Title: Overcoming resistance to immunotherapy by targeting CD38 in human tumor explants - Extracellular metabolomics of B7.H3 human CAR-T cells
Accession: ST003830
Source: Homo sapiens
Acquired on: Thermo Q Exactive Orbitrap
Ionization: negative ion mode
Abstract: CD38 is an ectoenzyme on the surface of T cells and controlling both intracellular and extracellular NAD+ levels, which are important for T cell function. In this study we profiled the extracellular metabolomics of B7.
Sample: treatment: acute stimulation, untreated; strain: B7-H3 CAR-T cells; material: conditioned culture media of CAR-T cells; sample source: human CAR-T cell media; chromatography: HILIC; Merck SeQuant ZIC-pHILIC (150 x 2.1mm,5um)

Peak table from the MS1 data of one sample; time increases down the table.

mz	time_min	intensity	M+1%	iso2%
219.051	4.61	3.1e5	-	-
259.119	4.61	2.4e5	-	-
315.035	4.63	5.6e5	-	-
615.232	4.65	2.4e5	-	-
333.063	4.65	2.2e5	-	-
243.051	4.67	3.6e5	-	-
112.047	4.67	2.6e5	-	-
144.066	4.69	1.0e6	-	-
509.077	4.69	2.4e5	-	-
85.029	4.71	1.1e6	-	-
165.040	4.71	5.6e5	-	-
628.182	4.71	5.1e5	32	-
110.036	4.71	3.1e5	-	-
166.051	4.71	2.9e5	-	-
240.051	4.71	2.5e5	-	-
305.096	4.71	2.4e5	-	-
130.087	4.73	2.0e6	-	-
175.024	4.73	1.5e6	-	-
99.009	4.73	6.0e5	-	-
499.138	4.73	5.8e5	22	-
155.002	4.73	3.6e5	-	-
117.019	4.74	1.3e6	-	-
221.030	4.74	9.3e5	-	-
463.084	4.74	8.3e5	25	-
210.040	4.74	6.9e5	-	-
321.081	4.74	2.4e5	-	-
437.214	4.74	2.2e5	-	-
277.144	4.74	2.1e5	-	-
573.139	4.78	9.5e5	-	-
307.135	4.78	5.0e5	-	-
312.108	4.78	4.8e5	-	-
195.049	4.80	4.4e5	-	-
261.041	4.80	2.7e5	-	-
164.017	4.80	2.2e5	-	-
164.064	4.82	1.4e6	-	-
221.066	4.82	1.1e6	15	-
639.151	4.82	1.0e6	43	-
83.014	4.82	5.5e5	-	-
164.128	4.82	3.8e5	-	-
659.222	4.82	3.4e5	42	-
164.046	4.82	2.4e5	-	-
307.093	4.84	1.2e6	-	-
570.212	4.84	1.1e6	-	-
287.040	4.84	1.1e6	-	-
164.077	4.84	9.5e5	-	-
322.077	4.84	6.9e5	-	-
451.027	4.84	4.4e5	-	-
150.056	4.84	4.3e5	-	-
161.009	4.84	3.8e5	-	-
414.097	4.84	3.7e5	-	-
164.094	4.84	3.1e5	-	-
574.142	4.84	3.0e5	-	-
76.779	4.84	2.9e5	-	-
154.062	4.84	2.2e5	-	-
307.130	4.86	1.4e6	-	-
132.056	4.86	9.9e5	-	-
307.097	4.86	9.4e5	-	-
204.064	4.86	8.8e5	-	-
265.043	4.86	8.1e5	-	-
258.076	4.86	5.5e5	-	-
171.067	4.86	5.2e5	-	-
233.092	4.86	5.1e5	-	-
306.058	4.86	5.1e5	-	-
134.036	4.86	4.3e5	-	-
323.139	4.86	3.9e5	-	-
353.097	4.86	3.6e5	-	-
279.038	4.86	3.3e5	-	-
192.048	4.86	3.2e5	-	-
385.071	4.86	3.1e5	-	-
160.051	4.86	3.0e5	-	-
281.098	4.86	2.9e5	-	-
128.054	4.86	2.8e5	-	-
355.045	4.86	2.7e5	-	-
96.985	4.86	2.7e5	-	-
162.067	4.86	2.7e5	-	-
150.067	4.86	2.7e5	-	-
307.083	4.86	2.2e5	-	-
194.939	4.86	2.2e5	-	-
171.030	4.88	5.2e5	-	-
148.051	4.88	4.9e5	-	-
201.040	4.88	3.5e5	-	-
158.061	4.88	3.4e5	-	-
525.066	4.88	3.3e5	-	-
244.099	4.88	3.1e5	-	-
231.044	4.88	3.0e5	-	-
247.062	4.88	2.2e5	-	-
173.095	4.90	1.5e6	-	-
408.141	4.90	1.1e6	23	-
165.069	4.90	8.1e5	-	-
192.066	4.90	6.2e5	-	-
434.087	4.90	5.1e5	-	-
465.099	4.90	4.2e5	-	-
393.112	4.90	3.8e5	-	-
571.215	4.90	3.1e5	-	-
188.056	4.90	3.1e5	-	-
198.078	4.90	2.7e5	-	-
310.902	4.90	2.6e5	-	-
409.128	4.90	2.4e5	-	-
145.070	4.90	2.3e5	-	-
274.012	4.90	2.3e5	-	-
261.106	4.90	2.1e5	-	-
518.126	4.92	2.4e6	25	10
352.105	4.92	1.3e6	-	-
542.127	4.92	8.8e5	40	-
265.074	4.92	8.8e5	-	-
323.106	4.92	7.8e5	-	-
546.154	4.92	7.3e5	39	-
156.075	4.92	5.6e5	-	-
258.007	4.92	5.1e5	-	-
141.019	4.92	4.7e5	-	-
253.075	4.92	4.6e5	-	-
125.024	4.92	3.9e5	-	-
84.009	4.92	3.8e5	-	-
259.064	4.92	3.0e5	-	-
78.137	4.92	2.6e5	-	-
389.026	4.92	2.4e5	-	-
215.019	4.92	2.4e5	-	-
454.065	4.92	2.3e5	-	-
292.890	4.92	2.2e5	-	-
356.028	4.92	2.2e5	-	-
78.136	4.92	2.2e5	-	-
343.088	4.92	2.1e5	-	-
112.040	4.94	1.5e6	-	-
410.087	4.94	1.1e6	-	-
173.045	4.94	8.8e5	-	-
266.118	4.94	7.9e5	-	-
244.065	4.94	7.5e5	20	-
312.094	4.94	4.3e5	-	-
118.041	4.94	3.9e5	-	-
219.175	4.94	3.3e5	-	-
159.067	4.94	2.7e5	-	-
192.013	4.94	2.6e5	-	-
185.056	4.94	2.4e5	-	-
551.180	4.94	2.2e5	-	-
307.258	4.94	2.2e5	-	-
144.030	4.96	5.1e5	-	-
173.009	4.97	5.2e5	-	-
244.118	4.97	3.3e5	-	-
153.019	4.97	3.3e5	-	-
277.056	4.97	3.2e5	-	-
330.063	4.97	2.6e5	-	-
245.077	4.99	1.5e6	10	-
258.061	5.03	2.1e6	-	-
208.061	5.05	3.4e5	-	-
119.035	5.05	3.2e5	-	-
317.051	5.05	3.1e5	-	-
163.040	5.05	2.3e5	-	-
176.071	5.07	7.9e5	-	-
197.009	5.07	4.8e5	-	-
165.019	5.07	3.3e5	-	-
437.060	5.07	2.9e5	-	-
327.023	5.07	2.7e5	-	-
71.014	5.09	2.4e6	-	-
188.986	5.09	1.1e6	-	-
435.063	5.09	6.0e5	-	-
169.061	5.09	4.4e5	-	-
172.097	5.09	3.0e5	-	-
232.118	5.09	2.5e5	-	-
644.250	5.11	6.8e5	38	-
293.143	5.13	1.4e6	17	-
130.051	5.13	7.2e5	-	-
230.066	5.13	4.6e5	-	-
82.954	5.17	6.2e5	-	-
135.045	5.17	2.6e5	-	-
84.951	5.17	2.6e5	-	-
144.066	5.19	2.6e6	-	-
196.028	5.19	8.6e5	-	-
241.035	5.19	5.0e5	-	-
189.021	5.19	3.3e5	-	-
88.040	5.19	3.0e5	-	-
317.068	5.19	2.8e5	-	-
135.066	5.19	2.7e5	-	-
531.103	5.19	2.2e5	-	-
239.140	5.20	4.3e5	-	-
219.068	5.20	3.2e5	-	-
288.950	5.20	2.7e5	-	-
210.973	5.22	6.2e5	-	-
367.082	5.22	6.0e5	-	-
91.048	5.22	4.2e5	-	-
392.173	5.22	2.9e5	-	-
147.066	5.22	2.3e5	-	-
190.076	5.24	1.2e6	-	-
552.164	5.24	1.1e6	28	-
175.047	5.24	5.0e5	38	-
284.017	5.24	3.5e5	-	-
226.083	5.24	3.2e5	-	-
195.013	5.26	7.6e5	-	-
133.996	5.26	5.0e5	-	-
203.111	5.26	3.4e5	-	-
404.100	5.26	2.9e5	-	-
299.040	5.26	2.2e5	-	-
146.045	5.28	1.4e6	-	-
293.051	5.28	1.3e6	-	-
257.030	5.28	1.0e6	-	-
72.993	5.28	9.2e5	-	-
89.021	5.28	6.7e5	-	-
136.028	5.28	5.0e5	-	-
391.081	5.28	4.3e5	-	-
209.083	5.28	2.6e5	-	-
331.066	5.28	2.1e5	-	-
